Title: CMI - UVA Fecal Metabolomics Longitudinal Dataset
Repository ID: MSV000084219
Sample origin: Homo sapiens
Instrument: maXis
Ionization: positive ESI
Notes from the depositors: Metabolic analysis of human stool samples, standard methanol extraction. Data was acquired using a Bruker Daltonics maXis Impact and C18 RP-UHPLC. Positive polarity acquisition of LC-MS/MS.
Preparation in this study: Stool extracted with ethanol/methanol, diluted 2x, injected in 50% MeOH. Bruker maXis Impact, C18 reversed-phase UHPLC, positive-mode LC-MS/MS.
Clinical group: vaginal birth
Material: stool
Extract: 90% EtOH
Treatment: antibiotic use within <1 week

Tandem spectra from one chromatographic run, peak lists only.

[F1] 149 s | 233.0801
[84.9598,31]
[86.0969,37]
[100.9708,15]
[105.0388,41]
[143.9884,18]
[148.0085,16]
[163.0257,19]
[176.1208,20]
[193.0313,17]
[197.0137,18]
[214.1540,23]
[215.0560,17]
[216.0760,15]
[233.0786,100]

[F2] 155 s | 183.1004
[84.9621,11]
[97.9684,5]
[105.9938,5]
[113.9639,14]
[124.0383,4]
[140.0694,5]
[141.9606,18]
[145.0769,4]
[155.0848,4]
[159.9721,21]
[165.0969,10]
[167.0108,5]
[177.9822,4]
[183.1018,100]

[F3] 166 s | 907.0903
[126.0125,26]
[127.0197,6]
[152.0181,9]
[166.0329,7]
[182.0264,6]
[209.0157,9]
[210.0209,19]
[227.0080,6]
[241.0379,8]
[285.0302,24]
[329.0018,9]
[454.0501,100]
[455.0564,23]
[456.0457,10]

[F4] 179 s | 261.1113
[85.0289,12]
[97.0646,12]
[97.9911,11]
[105.0400,14]
[109.0688,17]
[123.0520,12]
[123.1195,13]
[168.0723,11]
[169.0820,13]
[172.0291,12]
[185.0174,11]
[227.0617,11]
[242.1429,12]
[261.1122,100]

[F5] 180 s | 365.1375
[81.0679,8]
[84.0783,6]
[105.0349,7]
[116.0751,5]
[121.0624,7]
[149.0552,6]
[150.0665,24]
[182.0560,8]
[197.0083,6]
[210.9209,5]
[248.1418,45]
[249.1435,9]
[363.1911,13]
[365.1368,100]

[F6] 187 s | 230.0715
[77.0390,7]
[105.0339,100]
[106.0374,18]
[149.0593,33]
[150.0638,53]
[151.0699,11]
[160.9925,20]
[163.0295,12]
[179.0022,17]
[197.0127,20]
[212.1049,7]
[215.0215,16]
[225.0658,7]
[230.0691,22]

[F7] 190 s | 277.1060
[85.0310,9]
[105.0342,26]
[120.0794,11]
[149.0776,9]
[156.0801,9]
[156.9784,8]
[168.9248,8]
[203.0959,9]
[211.0722,9]
[223.0777,11]
[223.8254,12]
[232.1685,8]
[253.1042,9]
[277.1089,100]

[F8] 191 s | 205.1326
[105.0346,28]
[106.0643,11]
[131.0841,11]
[145.1039,13]
[158.9705,12]
[163.1160,42]
[171.0563,17]
[178.9982,15]
[181.1245,12]
[182.1291,11]
[187.0323,13]
[196.1516,17]
[203.0402,14]
[205.1342,100]

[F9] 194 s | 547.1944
[89.0593,4]
[181.0941,4]
[233.0799,23]
[234.0836,7]
[259.0638,4]
[337.1061,100]
[337.1970,4]
[338.1081,16]
[338.2112,3]
[339.0688,4]
[339.1230,4]
[375.2190,3]
[378.2886,3]
[458.0766,3]

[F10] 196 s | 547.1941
[131.0113,4]
[131.0870,8]
[199.0276,5]
[227.9307,5]
[233.0808,27]
[233.1122,6]
[234.0841,11]
[241.9102,5]
[259.9820,5]
[333.2392,5]
[336.8665,5]
[337.1042,100]
[338.1086,32]
[507.5222,5]

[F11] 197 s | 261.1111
[85.0286,6]
[102.9955,6]
[107.0835,7]
[144.0435,6]
[155.0635,6]
[157.0085,6]
[174.0603,7]
[199.0211,7]
[218.1220,8]
[222.0023,6]
[227.1383,6]
[238.9680,6]
[243.1881,6]
[261.1117,100]

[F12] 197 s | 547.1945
[149.0597,4]
[157.1047,5]
[166.0744,4]
[215.0206,5]
[233.0790,32]
[302.1325,4]
[337.1062,100]
[338.1102,18]
[377.0478,4]
[398.9883,4]
[442.4711,5]
[451.4891,6]
[498.4956,6]
[498.9990,4]

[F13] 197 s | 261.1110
[106.9997,7]
[121.1096,9]
[151.1174,7]
[163.0813,7]
[168.9739,6]
[183.1417,6]
[185.0203,7]
[194.9929,7]
[205.0442,6]
[205.0873,8]
[208.1393,8]
[209.0340,7]
[235.7943,8]
[261.1127,100]

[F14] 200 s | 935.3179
[167.0889,13]
[209.1079,15]
[238.1098,15]
[239.1188,19]
[297.1224,67]
[298.1253,13]
[299.1433,16]
[475.1685,13]
[524.2422,16]
[583.2568,100]
[584.2773,22]
[759.2899,50]
[760.2897,17]
[935.3251,58]

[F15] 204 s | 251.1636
[81.0728,8]
[97.0281,8]
[105.0354,16]
[107.0690,8]
[116.9883,9]
[123.0415,13]
[165.0061,9]
[190.1610,9]
[196.0736,10]
[201.0517,12]
[219.1513,8]
[225.0262,9]
[237.0130,10]
[251.1652,100]

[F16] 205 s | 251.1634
[86.9580,15]
[87.1006,14]
[95.0149,15]
[137.0619,20]
[159.9717,14]
[164.0812,17]
[171.0603,15]
[179.0710,16]
[185.0473,16]
[193.1027,16]
[213.9794,15]
[222.1265,16]
[247.0865,14]
[251.1637,100]

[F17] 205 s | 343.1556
[86.0970,10]
[105.0330,71]
[111.0760,7]
[128.0611,7]
[134.8559,6]
[163.0779,100]
[164.0791,20]
[177.0927,5]
[179.0057,8]
[187.0248,5]
[246.2909,7]
[251.1223,10]
[267.0546,7]
[296.1047,6]

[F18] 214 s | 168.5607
[77.0378,9]
[85.0275,5]
[105.0063,4]
[105.0347,100]
[112.9918,17]
[114.0348,6]
[115.0111,11]
[128.9861,5]
[133.0129,7]
[152.0312,4]
[157.0512,4]
[163.0314,5]
[165.0075,4]
[166.0584,16]

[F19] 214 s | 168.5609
[84.9588,5]
[98.9732,5]
[105.0346,100]
[110.9772,12]
[111.0446,5]
[112.9919,20]
[113.9630,5]
[115.0048,13]
[127.0550,5]
[129.0252,10]
[130.9990,5]
[151.0261,12]
[157.0521,10]
[166.0635,19]

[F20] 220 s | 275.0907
[77.0067,6]
[109.1000,7]
[112.9245,10]
[145.1079,6]
[157.0983,7]
[163.1475,6]
[165.0690,7]
[181.0862,6]
[206.0435,7]
[207.2084,6]
[224.9435,11]
[226.0689,7]
[250.1328,6]
[275.0907,100]

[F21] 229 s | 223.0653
[105.0336,100]
[119.0864,30]
[130.9276,33]
[137.0059,28]
[166.0773,35]
[182.9882,28]
[184.0068,42]
[184.9942,61]
[191.0083,67]
[195.0173,28]
[196.9742,51]
[208.0242,33]
[209.0153,90]
[223.0618,66]

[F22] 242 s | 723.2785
[289.1034,2]
[335.2209,4]
[337.1060,10]
[409.1071,2]
[409.1635,100]
[410.1682,27]
[411.1714,6]

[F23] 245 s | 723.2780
[123.0320,6]
[259.9654,6]
[270.1390,5]
[302.1099,4]
[337.1093,18]
[338.1082,7]
[339.1223,6]
[409.1199,5]
[409.1659,100]
[410.1653,36]
[431.9470,4]
[496.0388,5]
[678.7793,5]
[682.3144,4]

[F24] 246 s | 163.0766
[105.0345,100]
[107.8672,4]
[135.0846,10]
[154.9443,11]
[163.0780,87]

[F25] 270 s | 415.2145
[80.9498,22]
[81.0696,13]
[91.0529,27]
[107.0849,21]
[119.0872,100]
[120.0878,17]
[130.9355,16]
[135.0798,23]
[229.0244,14]
[289.9507,16]
[321.1243,16]
[359.1123,13]
[370.9387,17]
[413.3387,14]

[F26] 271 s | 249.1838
[97.0670,8]
[107.0451,11]
[115.9625,11]
[119.0866,6]
[121.0690,14]
[139.0250,7]
[144.0050,7]
[156.0645,9]
[176.9813,6]
[177.0233,8]
[205.0010,7]
[214.9587,7]
[247.2485,8]
[249.1867,100]

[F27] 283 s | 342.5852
[77.0386,5]
[81.0332,5]
[105.0342,100]
[106.0381,7]
[149.0609,45]
[150.0629,6]
[163.0776,3]
[212.9861,5]
[238.9994,4]
[265.0175,6]
[267.0168,4]
[283.0282,29]
[284.0276,2]
[285.0293,5]

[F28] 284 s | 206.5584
[77.0395,18]
[83.0622,4]
[105.0351,100]
[106.0394,6]
[110.9514,5]
[119.0891,4]
[160.9926,19]
[161.9962,4]
[165.9908,4]
[179.0025,25]
[180.0072,5]
[197.0144,16]
[202.0253,5]
[204.0669,7]

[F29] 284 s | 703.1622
[105.0345,5]
[149.0607,25]
[160.9923,24]
[179.0024,24]
[197.0130,24]
[215.0236,16]
[249.0446,7]
[267.0561,9]
[285.0643,8]
[389.0521,17]
[391.0457,5]
[407.0589,100]
[408.0614,22]
[409.0559,29]

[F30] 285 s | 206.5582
[77.0385,12]
[81.0338,3]
[90.9420,3]
[96.0344,4]
[105.0337,100]
[106.0362,9]
[117.0017,6]
[120.9905,4]
[149.1022,2]
[160.9938,15]
[162.9928,3]
[179.0015,14]
[195.0536,4]
[197.0116,19]

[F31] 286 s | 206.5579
[77.0374,3]
[78.0442,2]
[105.0335,100]
[106.0388,10]
[118.0654,2]
[127.0530,4]
[139.0075,3]
[147.9899,3]
[148.9901,3]
[160.9927,7]
[179.0042,5]
[197.0119,5]
[204.0130,3]
[204.0968,3]

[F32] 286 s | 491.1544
[85.0274,7]
[105.0338,42]
[149.0607,64]
[160.9902,11]
[179.0066,19]
[197.0130,11]
[215.0254,7]
[237.1197,5]
[267.0502,13]
[273.0826,5]
[285.0633,6]
[334.0962,100]
[371.1096,5]
[407.0541,5]

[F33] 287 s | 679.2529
[160.9937,8]
[179.0065,7]
[197.0140,9]
[327.0539,14]
[337.1080,95]
[338.1081,14]
[365.1376,100]
[366.1409,30]
[371.0821,9]
[389.1013,10]
[469.0424,12]
[619.2249,31]
[620.2374,12]
[677.1792,8]

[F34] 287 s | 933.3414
[150.0654,10]
[160.9958,13]
[179.0031,14]
[197.0150,16]
[327.0594,9]
[337.1070,10]
[371.0817,13]
[451.0322,11]
[469.0475,57]
[470.0486,11]
[619.2256,100]
[620.2295,42]
[622.2469,8]
[638.2399,10]

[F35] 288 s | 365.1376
[75.0752,7]
[105.0357,8]
[149.0564,11]
[172.9515,11]
[174.9379,10]
[190.9567,11]
[243.1670,8]
[252.1899,12]
[289.1841,8]
[334.1334,12]
[340.9157,10]
[341.1308,44]
[342.1430,10]
[365.1415,100]

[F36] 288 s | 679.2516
[131.0027,7]
[149.0621,16]
[160.9904,8]
[179.0029,12]
[197.0116,6]
[337.1024,75]
[338.1077,10]
[365.0981,7]
[365.1396,100]
[366.1399,18]
[469.0482,7]
[619.2189,10]
[620.2459,7]
[637.2288,7]

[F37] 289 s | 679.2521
[108.0929,4]
[149.0640,5]
[160.9893,5]
[178.9989,4]
[215.0255,5]
[263.2386,7]
[337.1064,52]
[338.1078,7]
[363.7108,4]
[365.1376,100]
[366.1378,12]
[601.3516,4]
[619.2375,8]
[620.2386,4]

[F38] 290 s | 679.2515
[145.0553,7]
[149.1364,7]
[178.9964,6]
[215.0201,9]
[263.2385,7]
[279.1651,6]
[337.1031,69]
[338.1086,14]
[365.1357,100]
[366.1416,20]
[387.1783,6]
[420.6782,6]
[619.2155,17]
[661.3859,7]

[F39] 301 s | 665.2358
[89.0599,4]
[146.0945,3]
[155.0979,5]
[168.1018,3]
[178.9998,4]
[211.0976,4]
[255.0898,3]
[336.2318,3]
[337.1062,74]
[338.1090,17]
[351.1236,100]
[352.1270,25]
[353.1320,4]
[353.2071,5]

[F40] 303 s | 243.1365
[101.0592,7]
[105.0351,24]
[133.0453,10]
[139.0065,7]
[146.0968,8]
[155.1114,12]
[160.9991,11]
[162.0099,9]
[180.0106,12]
[190.1073,13]
[196.1214,9]
[209.1214,10]
[215.0244,11]
[243.1391,100]

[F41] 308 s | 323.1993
[82.0232,2]
[109.0040,18]
[137.0011,100]
[139.0096,3]
[155.0093,13]
[155.1142,3]
[193.0635,5]
[211.0760,21]
[228.1028,3]
[249.1253,2]
[253.0442,3]
[267.1393,19]
[268.1382,4]
[299.2253,2]

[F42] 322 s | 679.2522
[89.0617,3]
[337.1063,49]
[338.1107,8]
[365.1375,100]
[366.1419,20]
[367.1441,3]
[676.3964,7]

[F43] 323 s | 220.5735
[81.0337,29]
[96.9985,8]
[105.0340,100]
[119.0512,9]
[160.9914,15]
[163.0743,7]
[163.9804,8]
[172.9875,7]
[178.1190,7]
[179.0051,14]
[180.0033,9]
[182.9757,12]
[188.0053,7]
[197.0095,10]

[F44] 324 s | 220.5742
[77.0374,4]
[105.0339,100]
[106.0358,9]
[109.0270,3]
[156.1989,4]
[160.9917,16]
[163.0741,9]
[165.0195,4]
[165.9929,4]
[179.0030,19]
[194.0989,3]
[197.0141,22]
[205.0003,4]
[215.0265,16]

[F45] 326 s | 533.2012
[105.0337,65]
[160.9917,14]
[163.0764,38]
[164.0799,6]
[179.0026,12]
[197.0136,14]
[215.0237,7]
[301.1114,21]
[362.1289,100]
[363.1315,11]
[399.1145,8]
[503.1383,15]
[504.1435,6]
[521.1527,5]

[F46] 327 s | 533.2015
[105.0340,48]
[106.0370,5]
[160.9916,11]
[163.0762,33]
[179.0027,10]
[197.0128,9]
[215.0226,6]
[301.1100,22]
[362.1284,100]
[363.1324,10]
[399.1106,5]
[503.1403,16]
[504.1424,5]
[521.1490,5]

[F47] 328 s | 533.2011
[105.0337,65]
[106.0375,7]
[149.0599,6]
[160.9913,16]
[163.0761,36]
[179.0029,18]
[197.0134,11]
[215.0234,9]
[301.1096,23]
[362.1289,100]
[363.1297,13]
[381.1011,5]
[399.1122,7]
[503.1395,17]

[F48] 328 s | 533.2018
[105.0340,37]
[106.0382,3]
[160.9920,13]
[163.0766,29]
[179.0037,10]
[197.0135,6]
[215.0235,5]
[301.1099,22]
[362.1286,100]
[363.1318,12]
[399.1131,5]
[503.1370,14]
[504.1442,6]
[521.1516,4]

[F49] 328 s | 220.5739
[105.0336,100]
[106.0285,6]
[109.0661,5]
[111.0863,5]
[116.9994,5]
[122.1375,4]
[133.9718,4]
[160.9935,15]
[163.0771,16]
[165.9927,7]
[179.0010,11]
[197.0159,13]
[215.0273,27]
[218.0658,5]

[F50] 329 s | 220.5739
[77.0387,6]
[105.0332,100]
[106.0381,10]
[157.0482,4]
[160.9910,24]
[163.0760,12]
[179.0033,11]
[184.0046,4]
[197.0116,24]
[200.0610,3]
[209.0646,11]
[215.0247,17]
[216.0281,4]
[218.0697,5]

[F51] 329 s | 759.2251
[105.0334,11]
[160.9925,26]
[163.0757,8]
[179.0014,15]
[197.0137,14]
[215.0242,10]
[319.0488,9]
[381.1036,9]
[399.1132,24]
[417.0800,19]
[435.0905,100]
[436.0908,23]
[437.0891,25]
[438.0863,6]

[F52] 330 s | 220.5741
[95.0501,8]
[96.9953,7]
[105.0342,100]
[106.0367,5]
[128.1056,5]
[160.9933,20]
[163.0780,34]
[179.0048,18]
[197.0147,29]
[197.9788,8]
[209.0566,6]
[211.0373,6]
[212.9942,9]
[215.0213,20]

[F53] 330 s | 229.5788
[93.0023,5]
[95.0503,5]
[105.0331,100]
[116.9996,5]
[145.0503,7]
[160.9923,40]
[163.0775,6]
[163.0951,7]
[179.0022,39]
[184.0029,7]
[197.0140,43]
[209.0672,8]
[215.0246,35]
[218.0715,12]

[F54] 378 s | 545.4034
[89.0605,2]
[105.0728,1]
[133.0845,2]
[177.0765,1]
[197.0151,2]
[305.1779,1]
[311.2655,1]
[337.1059,4]
[385.1770,2]
[415.1801,2]
[474.2523,1]
[511.1411,1]
[543.3875,2]
[545.4042,100]

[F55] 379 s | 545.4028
[85.1015,2]
[89.0603,1]
[110.0697,1]
[162.1460,1]
[185.9498,1]
[233.0787,2]
[248.9569,1]
[251.1249,1]
[290.9460,1]
[345.2352,1]
[353.1547,1]
[385.1920,1]
[510.2463,1]
[545.4052,100]

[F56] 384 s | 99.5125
[87.0042,36]
[88.0060,99]
[88.0234,19]
[89.0020,17]
[94.0288,12]
[96.0107,13]
[97.0094,100]
[98.0056,10]

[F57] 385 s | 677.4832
[117.0689,2]
[194.1161,2]
[225.0697,2]
[254.1460,3]
[265.0744,3]
[293.1382,3]
[337.1046,11]
[338.1110,2]
[365.1347,17]
[366.1445,6]
[529.1808,3]
[543.3056,3]
[657.5227,2]
[677.4855,100]

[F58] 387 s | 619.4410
[148.8891,4]
[204.9988,4]
[224.9890,4]
[233.0285,6]
[295.0475,4]
[303.1837,8]
[331.9630,5]
[337.1129,15]
[338.1160,4]
[373.9623,6]
[385.0710,4]
[415.9693,5]
[448.1261,4]
[619.4409,100]

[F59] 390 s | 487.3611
[113.1361,4]
[142.0040,2]
[144.0877,2]
[171.0322,2]
[219.0378,2]
[220.9397,2]
[261.1059,2]
[270.8539,2]
[296.0482,2]
[368.9233,2]
[425.7270,3]
[440.2425,2]
[485.1141,13]
[487.3625,100]

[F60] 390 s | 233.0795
[105.0317,20]
[115.0712,10]
[148.9753,10]
[151.9444,7]
[160.9921,12]
[172.7915,14]
[189.0072,13]
[191.0783,17]
[192.9438,9]
[202.0167,9]
[215.0383,12]
[215.1480,17]
[230.1471,10]
[233.0827,100]

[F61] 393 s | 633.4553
[80.9496,3]
[97.0099,2]
[115.0781,4]
[159.9725,3]
[171.0636,3]
[190.1338,3]
[235.8978,2]
[249.0336,3]
[296.1014,3]
[307.1122,3]
[357.0501,4]
[421.3884,3]
[630.2313,3]
[633.4591,100]

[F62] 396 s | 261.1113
[114.9857,10]
[134.9869,6]
[156.0028,5]
[160.9931,10]
[176.9840,8]
[197.0208,8]
[217.9854,8]
[253.8367,16]
[261.1142,100]

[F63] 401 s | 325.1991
[77.0032,10]
[98.9609,12]
[131.0557,13]
[137.0537,15]
[160.9004,9]
[161.0998,16]
[215.0243,15]
[237.1909,9]
[261.8468,9]
[289.1716,11]
[291.0513,10]
[317.9983,19]
[323.0479,11]
[325.1969,100]

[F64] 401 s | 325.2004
[113.0591,10]
[113.9633,15]
[118.9660,15]
[129.9959,10]
[135.1209,14]
[192.8748,12]
[193.8731,12]
[199.0070,10]
[230.8796,10]
[261.8951,10]
[278.8516,11]
[281.9124,13]
[300.8929,10]
[325.2025,100]

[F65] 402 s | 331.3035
[79.0217,12]
[89.0583,12]
[105.0350,17]
[109.0977,19]
[110.1046,14]
[118.9670,12]
[148.0876,14]
[149.0602,100]
[215.0209,12]
[239.2450,14]
[267.0025,11]
[301.2570,19]
[313.2951,12]
[329.2753,12]

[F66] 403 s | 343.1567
[95.0498,11]
[105.0330,86]
[106.0408,9]
[114.9521,9]
[163.0746,100]
[164.0737,8]
[186.0775,12]
[196.9469,8]
[205.0133,7]
[248.2434,11]
[253.0206,7]
[276.8647,7]
[282.2860,24]
[285.1802,7]

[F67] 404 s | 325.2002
[94.0645,11]
[95.0844,10]
[148.9601,8]
[152.9735,17]
[193.9971,11]
[209.0169,10]
[214.0129,11]
[230.8743,13]
[245.8847,9]
[246.2288,13]
[261.8958,10]
[268.1234,9]
[281.8936,10]
[325.2000,100]

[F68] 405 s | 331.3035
[118.0817,11]
[138.1337,15]
[138.9801,12]
[140.0708,10]
[149.0585,100]
[158.9328,14]
[170.0936,11]
[205.0419,10]
[216.9922,15]
[218.8661,33]
[242.9250,12]
[254.9785,11]
[308.9195,11]
[331.3052,23]

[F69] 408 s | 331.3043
[77.0044,20]
[105.0339,48]
[106.0344,17]
[115.9674,20]
[117.0749,36]
[130.9968,16]
[149.0598,100]
[150.0589,16]
[185.8816,15]
[203.0345,18]
[258.8625,25]
[318.8854,20]
[326.9184,20]
[331.3009,23]

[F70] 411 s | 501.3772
[161.1363,5]
[167.9969,3]
[171.1168,4]
[201.1201,4]
[255.1158,4]
[263.1349,5]
[282.7780,4]
[293.0324,4]
[390.8354,4]
[456.1956,3]
[461.3126,4]
[499.2549,7]
[499.3846,10]
[501.3743,100]

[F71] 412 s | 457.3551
[89.0594,6]
[105.0324,7]
[115.0378,5]
[117.9687,6]
[119.0876,8]
[187.1451,6]
[191.9604,8]
[217.1473,6]
[302.7517,6]
[376.2856,7]
[437.3880,5]
[441.3746,5]
[455.3396,8]
[457.3525,100]

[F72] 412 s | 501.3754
[181.0062,8]
[182.0590,6]
[205.7620,12]
[306.9243,8]
[307.1196,6]
[326.1674,6]
[369.9581,6]
[391.3093,6]
[392.3070,8]
[394.7843,6]
[400.1635,8]
[471.8463,7]
[475.2076,6]
[501.3793,100]

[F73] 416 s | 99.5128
[78.9951,3]
[84.9480,9]
[84.9967,11]
[85.9453,10]
[88.0043,58]
[88.0232,11]
[88.9994,26]
[90.0013,12]
[96.0088,11]
[97.0110,100]
[97.9995,18]

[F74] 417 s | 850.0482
[95.0828,6]
[138.0526,6]
[160.8845,6]
[175.9920,5]
[194.8903,6]
[248.9148,11]
[481.2894,6]
[483.2315,5]
[563.9742,11]
[675.9739,10]
[676.0192,7]
[808.0021,100]
[808.9976,12]
[850.0470,12]

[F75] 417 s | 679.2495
[130.0256,10]
[179.9986,11]
[203.1806,13]
[261.1076,10]
[262.1125,10]
[266.1077,10]
[282.2748,15]
[337.1045,56]
[337.1727,10]
[365.1356,100]
[366.1379,14]
[368.3446,11]
[511.3138,10]
[662.9212,10]

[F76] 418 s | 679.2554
[105.0360,13]
[184.9918,16]
[195.1210,14]
[226.1239,14]
[265.0367,13]
[337.1036,100]
[338.1139,27]
[352.8044,15]
[365.1375,97]
[366.1405,21]
[383.1735,14]
[392.2918,14]
[437.0250,13]
[516.6853,21]

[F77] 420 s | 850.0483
[121.1077,9]
[164.9456,10]
[171.0011,9]
[175.9863,13]
[227.9301,23]
[243.9441,11]
[245.9416,11]
[290.9359,10]
[308.1731,9]
[319.9378,12]
[328.9933,9]
[693.9877,10]
[807.9964,100]
[850.0579,16]

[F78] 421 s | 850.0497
[80.9520,14]
[131.1283,12]
[183.0248,13]
[232.9234,20]
[258.0375,14]
[291.1574,13]
[297.9311,16]
[446.2588,15]
[513.0232,14]
[669.8775,15]
[675.9792,18]
[807.9901,100]
[808.9962,15]
[809.6806,13]

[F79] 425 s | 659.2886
[95.0518,8]
[100.0784,7]
[166.0829,6]
[175.1316,12]
[234.9044,6]
[260.1635,8]
[261.1150,8]
[268.8420,7]
[278.1924,8]
[409.2726,8]
[505.2933,11]
[525.3737,11]
[583.0132,7]
[659.2900,100]

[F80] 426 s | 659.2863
[108.0881,11]
[153.9863,12]
[170.9749,11]
[189.1544,11]
[218.9919,13]
[309.2853,10]
[333.8488,11]
[391.1613,11]
[410.2789,11]
[496.8306,13]
[586.5866,12]
[639.3306,14]
[639.6226,15]
[659.2921,100]

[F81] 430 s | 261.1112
[119.9586,16]
[128.9787,8]
[138.1002,8]
[140.0446,8]
[202.8697,8]
[206.0274,5]
[220.8727,6]
[231.0232,14]
[231.8780,13]
[234.1708,7]
[261.1086,100]

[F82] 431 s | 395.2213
[115.9653,21]
[131.0007,18]
[158.9963,21]
[174.9887,24]
[177.0048,25]
[189.0046,40]
[195.0724,25]
[198.9977,22]
[313.1700,23]
[331.1819,98]
[349.1938,44]
[351.1781,18]
[367.2014,100]
[369.1900,20]

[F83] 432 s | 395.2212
[116.9824,47]
[131.0059,23]
[145.0205,19]
[170.9963,28]
[172.9919,27]
[174.9953,29]
[209.0865,20]
[211.0821,21]
[213.0467,27]
[313.1672,22]
[331.1927,20]
[349.1888,100]
[367.2029,70]
[393.1463,20]

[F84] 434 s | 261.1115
[82.0767,11]
[116.9755,8]
[146.9658,7]
[173.0080,8]
[192.8743,7]
[198.9904,10]
[215.8965,8]
[233.8995,11]
[236.8948,11]
[240.9239,10]
[251.9068,15]
[254.9132,7]
[256.8916,7]
[261.1093,100]

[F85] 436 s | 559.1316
[191.0037,4]
[192.9995,5]
[207.0371,7]
[212.1512,4]
[225.0617,12]
[227.0247,6]
[283.0555,4]
[285.0132,6]
[357.0607,5]
[373.0645,4]
[373.0961,4]
[542.4533,4]
[547.4985,4]
[559.1331,100]

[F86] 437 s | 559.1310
[181.0855,5]
[193.0857,6]
[199.0889,5]
[207.0305,7]
[209.0319,8]
[261.1190,5]
[269.0020,5]
[283.2606,6]
[300.0589,5]
[357.0663,7]
[364.7391,5]
[372.1121,6]
[516.7383,6]
[559.1315,100]

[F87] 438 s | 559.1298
[125.0603,6]
[133.0150,6]
[148.0528,8]
[187.1468,6]
[225.0445,8]
[226.0570,10]
[227.0409,7]
[281.7653,7]
[285.0077,9]
[357.0719,9]
[411.0374,6]
[517.3682,6]
[555.8460,6]
[559.1335,100]

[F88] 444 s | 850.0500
[123.0896,10]
[133.0966,9]
[157.0001,8]
[169.0301,8]
[169.0882,7]
[226.9148,9]
[245.9379,18]
[284.7073,10]
[319.9350,10]
[328.9561,8]
[339.9516,12]
[439.9661,8]
[808.0100,100]
[809.0141,15]

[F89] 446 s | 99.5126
[78.9996,15]
[82.0664,19]
[88.0033,38]
[89.0027,45]
[93.0036,13]
[97.0102,100]
[98.0092,17]

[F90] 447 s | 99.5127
[78.9973,25]
[88.0049,56]
[89.0016,8]
[97.0098,100]
[97.9581,8]
[98.0097,23]

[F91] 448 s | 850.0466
[99.0793,13]
[212.9145,16]
[248.9166,15]
[293.1510,14]
[319.9329,15]
[344.6557,12]
[432.9279,12]
[655.9835,17]
[675.9742,28]
[695.9695,15]
[807.9387,12]
[808.0042,100]
[809.0161,27]
[848.4801,20]
